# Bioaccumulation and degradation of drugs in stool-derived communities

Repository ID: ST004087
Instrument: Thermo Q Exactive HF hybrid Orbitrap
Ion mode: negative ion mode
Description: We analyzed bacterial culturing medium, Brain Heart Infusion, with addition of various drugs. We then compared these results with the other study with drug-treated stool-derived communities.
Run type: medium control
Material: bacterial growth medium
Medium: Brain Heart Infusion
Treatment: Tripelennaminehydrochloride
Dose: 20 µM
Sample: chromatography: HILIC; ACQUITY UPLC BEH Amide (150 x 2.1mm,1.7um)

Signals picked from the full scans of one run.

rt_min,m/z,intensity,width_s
1.62,314.136,2.0e5,6
1.62,224.005,1.8e5,6
1.62,403.172,1.7e5,6
1.62,387.119,1.6e5,3
1.62,229.065,1.5e5,2
1.62,242.130,1.3e5,4
1.62,469.230,7.7e5,5
1.62,60.279,7.2e5,5
1.62,60.280,7.1e5,5
1.62,242.116,6.5e5,5
1.62,372.160,3.6e5,6
1.62,170.023,3.0e5,5
1.62,309.107,3.0e5,5
1.62,243.044,2.8e5,4
1.62,107.035,2.7e5,5
1.62,133.611,1.7e5,3
1.62,458.178,1.6e5,3
1.62,242.175,1.6e5,4
1.62,419.149,1.6e5,4
1.62,460.230,1.5e5,14
1.62,294.119,1.5e5,6
1.62,134.483,1.4e5,4
1.62,139.006,1.4e5,6
1.62,204.993,1.4e5,18
1.63,376.174,4.5e5,3
1.63,387.050,4.0e5,5
1.63,341.044,3.7e5,4
1.63,374.172,3.5e5,5
1.63,120.811,1.9e5,4
1.63,437.240,1.6e5,6
1.63,345.130,1.4e5,6
1.64,197.129,1.2e6,5
1.64,313.131,2.6e5,6
1.64,358.162,2.5e5,4
1.64,457.230,1.9e5,10
1.64,450.188,1.4e5,3
1.65,395.076,2.3e5,3
1.65,237.007,2.1e5,7
1.65,141.018,1.8e5,3
1.65,460.121,1.6e5,3
